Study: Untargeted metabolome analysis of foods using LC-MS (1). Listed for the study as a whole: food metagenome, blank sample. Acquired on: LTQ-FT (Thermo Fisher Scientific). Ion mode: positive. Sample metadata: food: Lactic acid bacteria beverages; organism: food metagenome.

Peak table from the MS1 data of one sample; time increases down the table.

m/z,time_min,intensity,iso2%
1495.241,10.93,1.9e4,-
1395.305,10.93,1.7e4,-
851.062,10.93,1.7e4,-
1078.987,10.93,1.7e4,-
911.064,10.93,1.5e4,-
613.802,10.96,6.8e4,-
882.669,10.96,6.1e4,-
580.769,10.96,4.4e4,-
1327.320,10.96,4.4e4,-
552.422,10.96,4.3e4,-
1343.295,10.96,4.2e4,28
424.942,10.96,3.3e4,-
190.912,10.96,3.2e4,-
460.354,10.96,3.0e4,-
1411.280,10.96,2.8e4,-
1165.267,10.96,2.7e4,-
928.039,10.96,2.6e4,-
1011.000,10.96,2.3e4,-
1003.013,10.96,2.3e4,-
344.859,10.96,2.0e4,-
1036.617,10.96,1.9e4,-
1045.992,10.96,1.9e4,-
1081.305,10.96,1.7e4,-
564.274,10.96,1.5e4,-
368.287,10.96,1.5e4,-
900.640,10.98,4.8e4,-
816.680,10.98,4.3e4,-
394.589,10.98,3.6e4,-
274.872,10.98,3.3e4,-
1050.592,10.98,3.3e4,89
1249.230,10.98,2.4e4,-
460.344,10.98,2.3e4,-
1086.973,10.98,2.3e4,-
927.038,10.98,2.3e4,-
936.024,10.98,2.1e4,-
977.007,10.98,2.1e4,-
859.050,10.98,1.5e4,-
429.240,10.98,1.5e4,-
914.617,11.01,7.3e4,58
748.692,11.01,4.9e4,-
966.631,11.01,4.3e4,-
496.808,11.01,2.8e4,-
292.845,11.01,2.7e4,-
935.024,11.01,2.6e4,-
968.629,11.01,2.5e4,-
1152.527,11.01,2.4e4,-
1134.555,11.01,2.4e4,-
893.043,11.01,2.4e4,-
969.020,11.01,2.2e4,-
1053.980,11.01,2.2e4,-
1136.554,11.01,2.1e4,-
488.897,11.01,2.0e4,-
1018.987,11.01,1.9e4,-
797.661,11.01,1.9e4,-
823.667,11.01,1.9e4,-
678.802,11.01,1.8e4,-
704.713,11.01,1.7e4,-
745.534,11.01,1.7e4,-
526.853,11.01,1.6e4,-
840.640,11.01,1.5e4,-
1333.191,11.01,1.5e4,-
1095.960,11.01,1.5e4,-
528.755,11.03,6.4e4,-
998.578,11.03,5.5e4,-
764.666,11.03,5.2e4,-
512.782,11.03,5.2e4,-
1000.577,11.03,5.0e4,-
982.605,11.03,4.4e4,91
360.833,11.03,3.2e4,-
1066.567,11.03,3.2e4,-
1084.538,11.03,2.9e4,-
276.871,11.03,2.8e4,-
428.820,11.03,2.6e4,-
424.931,11.03,2.4e4,-
762.763,11.03,2.2e4,-
190.911,11.03,2.0e4,-
424.122,11.03,1.9e4,-
846.726,11.03,1.9e4,-
1150.527,11.03,1.8e4,-
874.636,11.03,1.6e4,-
918.612,11.03,1.6e4,-
458.770,11.06,7.0e4,-
862.603,11.06,6.8e4,-
696.678,11.06,6.7e4,-
932.589,11.06,5.9e4,-
1014.553,11.06,5.8e4,-
626.693,11.06,5.3e4,-
780.641,11.06,5.0e4,-
864.602,11.06,5.0e4,-
544.730,11.06,4.8e4,-
206.886,11.06,4.8e4,-
552.399,11.06,4.5e4,-
424.926,11.06,4.1e4,-
394.575,11.06,4.1e4,-
376.807,11.06,4.1e4,-
444.794,11.06,4.1e4,-
206.885,11.06,4.0e4,-
1016.552,11.06,3.8e4,-
628.691,11.06,3.7e4,-
948.562,11.06,3.4e4,-
946.564,11.06,3.2e4,-
710.655,11.06,3.1e4,-
460.335,11.06,3.1e4,-
1082.539,11.06,3.0e4,-
502.182,11.06,2.9e4,-
460.768,11.06,2.8e4,-
1100.513,11.06,2.6e4,-
645.712,11.06,2.3e4,-
984.993,11.06,2.3e4,-
943.012,11.06,2.0e4,-
610.815,11.06,2.0e4,-
694.777,11.06,1.8e4,-
977.507,11.06,1.7e4,-
1359.268,11.08,3.5e4,-
1281.178,11.08,2.9e4,-
1349.165,11.08,2.8e4,-
1019.987,11.08,2.3e4,-
611.602,11.08,1.7e4,-
262.068,11.08,1.6e4,-
690.510,11.11,6.7e4,-
1197.217,11.11,6.1e4,-
1275.307,11.11,5.6e4,28
1181.241,11.11,5.1e4,-
1019.188,11.11,4.1e4,-
1265.201,11.11,3.6e4,-
394.580,11.11,3.1e4,-
785.419,11.11,3.0e4,-
290.064,11.11,2.3e4,-
1199.215,11.11,2.2e4,-
1103.151,11.11,1.8e4,-
935.226,11.14,6.9e4,-
1035.162,11.14,5.2e4,-
873.109,11.14,4.4e4,-
1110.315,11.14,3.4e4,-
442.566,11.14,3.2e4,-
773.174,11.16,5.5e4,-
1354.403,11.16,4.9e4,-
1170.416,11.16,3.7e4,-
424.946,11.16,3.4e4,-
1029.794,11.16,3.2e4,-
1102.333,11.16,2.3e4,-
1191.849,11.16,2.3e4,-
690.499,11.18,5.4e4,-
613.778,11.18,5.3e4,-
552.413,11.18,4.1e4,-
1003.173,11.18,3.8e4,-
424.936,11.18,3.6e4,-
578.125,11.18,3.2e4,-
1165.224,11.18,2.8e4,-
1149.253,11.18,2.2e4,-
948.265,11.18,2.1e4,-
841.120,11.21,6.4e4,-
613.791,11.21,5.7e4,-
561.143,11.21,3.7e4,-
813.299,11.21,2.0e4,-
904.316,11.23,5.4e4,-
920.241,11.23,4.8e4,-
1044.340,11.23,4.5e4,-
1066.370,11.23,3.9e4,-
1355.438,11.23,3.8e4,-
1006.242,11.23,2.8e4,-
656.201,11.23,2.7e4,-
1315.443,11.23,2.7e4,-
442.567,11.23,2.6e4,-
1206.393,11.23,2.3e4,-
970.303,11.23,2.1e4,-
679.065,11.23,1.9e4,-
663.346,11.23,1.6e4,-
540.169,11.26,7.2e4,-
1193.382,11.26,6.1e4,-
808.250,11.26,5.7e4,-
772.271,11.26,4.2e4,-
596.135,11.26,3.1e4,-
216.062,11.26,2.4e4,-
276.119,11.26,1.5e4,-
484.143,11.28,5.8e4,-
613.823,11.28,4.7e4,-
489.193,11.28,4.5e4,-
974.330,11.28,4.4e4,-
216.063,11.28,4.2e4,-
634.220,11.28,4.0e4,-
1135.380,11.28,4.0e4,-
610.219,11.28,4.0e4,-
646.196,11.28,3.9e4,-
552.435,11.28,3.9e4,-
1333.458,11.28,3.2e4,-
594.224,11.28,1.9e4,-
454.156,11.28,1.9e4,-
1297.435,11.28,1.8e4,-
475.177,11.31,7.1e4,-
690.542,11.31,6.4e4,-
789.188,11.31,4.8e4,-
618.236,11.31,4.0e4,-
1026.375,11.31,3.7e4,-
559.448,11.31,2.4e4,-
1084.380,11.31,2.4e4,-
644.180,11.31,2.2e4,-
414.161,11.31,2.0e4,-
749.419,11.31,2.0e4,-
1188.430,11.31,1.8e4,-
451.069,11.31,1.7e4,-
450.221,11.31,1.6e4,-
860.328,11.34,5.4e4,-
1287.391,11.34,4.3e4,-
558.166,11.34,4.2e4,-
416.177,11.34,4.1e4,-
941.355,11.34,3.5e4,-
1227.370,11.34,3.3e4,-
900.298,11.34,3.3e4,-
381.065,11.34,3.0e4,-
1104.822,11.34,3.0e4,-
651.223,11.34,1.8e4,-
851.321,11.34,1.6e4,-
957.120,11.34,1.5e4,-
1065.316,11.37,5.5e4,-
638.215,11.37,5.5e4,-
1031.388,11.37,4.9e4,-
137.051,11.37,3.9e4,-
388.182,11.37,3.4e4,-
483.720,11.37,2.9e4,-
1009.297,11.37,2.0e4,-
689.268,11.37,1.6e4,-
980.335,11.40,2.9e4,-
1125.339,11.40,2.7e4,-
424.957,11.40,2.7e4,-
460.368,11.40,2.6e4,-
552.443,11.40,2.6e4,-
394.601,11.40,2.5e4,-
1112.414,11.40,2.2e4,-
502.222,11.40,1.8e4,-
667.187,11.42,6.8e4,-
1189.415,11.42,3.8e4,-
847.327,11.42,2.1e4,-
875.274,11.42,1.6e4,-
818.280,11.45,5.6e4,-
1369.479,11.45,4.7e4,-
687.199,11.45,4.4e4,-
1451.009,11.45,2.9e4,-
1451.509,11.45,1.9e4,-
1110.842,11.45,1.8e4,-
326.116,11.48,3.1e4,-
774.290,11.48,2.9e4,-
800.269,11.48,1.5e4,-
789.175,11.51,4.3e4,-
345.128,11.51,2.5e4,-
1027.358,11.51,2.4e4,-
1370.984,11.51,2.0e4,-
689.616,11.51,1.9e4,-
804.300,11.51,1.5e4,-
690.525,11.53,6.3e4,-
1381.006,11.53,3.8e4,-
1370.482,11.53,3.5e4,-
920.701,11.53,2.5e4,-
680.915,11.53,1.8e4,-
624.236,11.55,1.9e4,-
1369.982,11.58,4.8e4,-
789.149,11.58,4.8e4,-
552.414,11.58,4.0e4,-
394.582,11.58,3.5e4,-
832.294,11.58,3.3e4,-
920.679,11.58,3.0e4,-
1418.469,11.58,2.2e4,-
361.154,11.58,2.2e4,-
685.154,11.58,1.5e4,-
490.153,11.61,5.8e4,-
685.295,11.61,2.7e4,-
712.202,11.61,1.8e4,-
844.081,11.61,1.7e4,-
685.347,11.61,1.7e4,-
685.161,11.61,1.6e4,-
789.134,11.63,5.4e4,-
137.052,11.63,5.1e4,-
685.289,11.63,4.2e4,-
814.284,11.63,4.0e4,-
394.575,11.63,3.6e4,-
424.927,11.63,3.5e4,-
482.099,11.63,2.7e4,-
685.312,11.63,2.4e4,-
685.307,11.63,2.3e4,-
994.347,11.63,2.0e4,-
519.960,11.63,1.8e4,-
1118.863,11.63,1.7e4,-
685.330,11.63,1.7e4,-
527.071,11.63,1.7e4,-
685.149,11.63,1.5e4,-
279.046,11.66,5.9e4,-
613.786,11.66,5.6e4,-
343.112,11.66,4.4e4,-
552.408,11.66,4.0e4,-
670.239,11.66,3.1e4,-
472.167,11.66,3.0e4,-
424.937,11.66,2.5e4,-
1360.473,11.66,2.3e4,-
276.119,11.66,2.3e4,-
564.272,11.66,1.5e4,-
384.150,11.68,6.0e4,-
343.114,11.68,5.1e4,-
522.222,11.68,1.5e4,-
789.163,11.71,3.5e4,-
1351.966,11.71,2.0e4,-
765.207,11.74,7.2e4,-
460.359,11.74,2.0e4,-
502.209,11.74,2.0e4,-
424.093,11.74,1.5e4,-
690.531,11.77,5.5e4,-
261.037,11.77,3.3e4,-
459.111,11.77,2.3e4,-
920.698,11.77,2.2e4,-
325.102,11.80,3.4e4,-
1351.462,11.80,2.7e4,-
1190.414,11.80,1.9e4,-
523.187,11.82,4.6e4,-
1107.324,11.82,3.7e4,-
927.259,11.82,3.5e4,-
1125.335,11.82,2.0e4,-
307.102,11.85,2.6e4,-
424.930,11.85,2.3e4,-
361.134,11.85,1.8e4,-
613.784,11.88,4.5e4,-
1089.314,11.88,2.4e4,-
363.068,11.88,2.1e4,-
290.095,11.88,1.6e4,-
342.139,11.90,2.8e4,-
276.119,11.90,2.4e4,-
271.081,11.90,1.9e4,-
325.101,11.93,5.3e4,-
365.105,11.93,2.0e4,-
974.328,11.95,4.6e4,-
1136.380,11.95,2.3e4,-
307.102,11.98,6.0e4,-
385.170,12.01,6.5e4,-
342.139,12.01,4.5e4,-
1135.377,12.04,4.7e4,-
1110.860,12.04,1.5e4,-
451.145,12.07,3.4e4,-
1297.431,12.07,3.1e4,-
487.155,12.10,3.7e4,-
276.119,12.10,3.1e4,-
1380.963,12.10,2.5e4,-
975.330,12.10,2.3e4,-
649.237,12.10,1.5e4,-
690.541,12.15,6.4e4,-
613.812,12.15,5.7e4,-
552.433,12.15,3.5e4,-
424.951,12.15,2.9e4,-
326.120,12.15,2.0e4,-
460.363,12.15,1.8e4,-
1387.963,12.15,1.7e4,-
613.821,12.17,5.7e4,-
552.441,12.17,3.8e4,-
649.180,12.17,3.4e4,-
424.958,12.17,3.0e4,-
613.197,12.17,2.7e4,-
394.602,12.17,2.5e4,-
424.093,12.17,2.2e4,-
1298.433,12.17,1.8e4,-
292.102,12.17,1.5e4,-
747.196,12.20,4.5e4,-
271.081,12.20,3.3e4,-
276.119,12.20,3.3e4,-
344.127,12.20,3.2e4,-
290.095,12.20,3.1e4,-
451.144,12.20,2.9e4,-
489.169,12.20,2.5e4,-
649.238,12.20,1.8e4,-
552.422,12.23,3.6e4,-
527.158,12.23,2.7e4,-
502.202,12.23,2.7e4,-
472.165,12.23,2.3e4,-
460.354,12.23,2.2e4,-
620.239,12.23,1.9e4,-
424.939,12.26,3.6e4,-
671.200,12.26,2.6e4,-
909.249,12.26,2.6e4,-
828.297,12.26,2.5e4,-
1071.302,12.26,2.2e4,-
589.197,12.26,1.8e4,-
368.281,12.26,1.8e4,-
1152.403,12.26,1.6e4,-
634.219,12.26,1.5e4,-
523.206,12.29,2.8e4,-
469.155,12.29,2.6e4,-
990.352,12.29,2.4e4,-
394.584,12.29,2.3e4,-
688.176,12.29,1.8e4,-
145.049,12.29,1.6e4,-
724.196,12.29,1.5e4,-
666.245,12.31,5.2e4,-
509.148,12.31,3.4e4,-
849.228,12.31,3.1e4,-
631.208,12.31,3.0e4,-
1107.323,12.31,2.7e4,-
1011.280,12.31,2.6e4,-
424.093,12.31,1.9e4,-
793.261,12.31,1.6e4,-
296.134,12.31,1.5e4,-
867.238,12.34,4.0e4,-
927.259,12.34,3.8e4,-
1013.314,12.34,1.8e4,-
1209.356,12.34,1.7e4,-
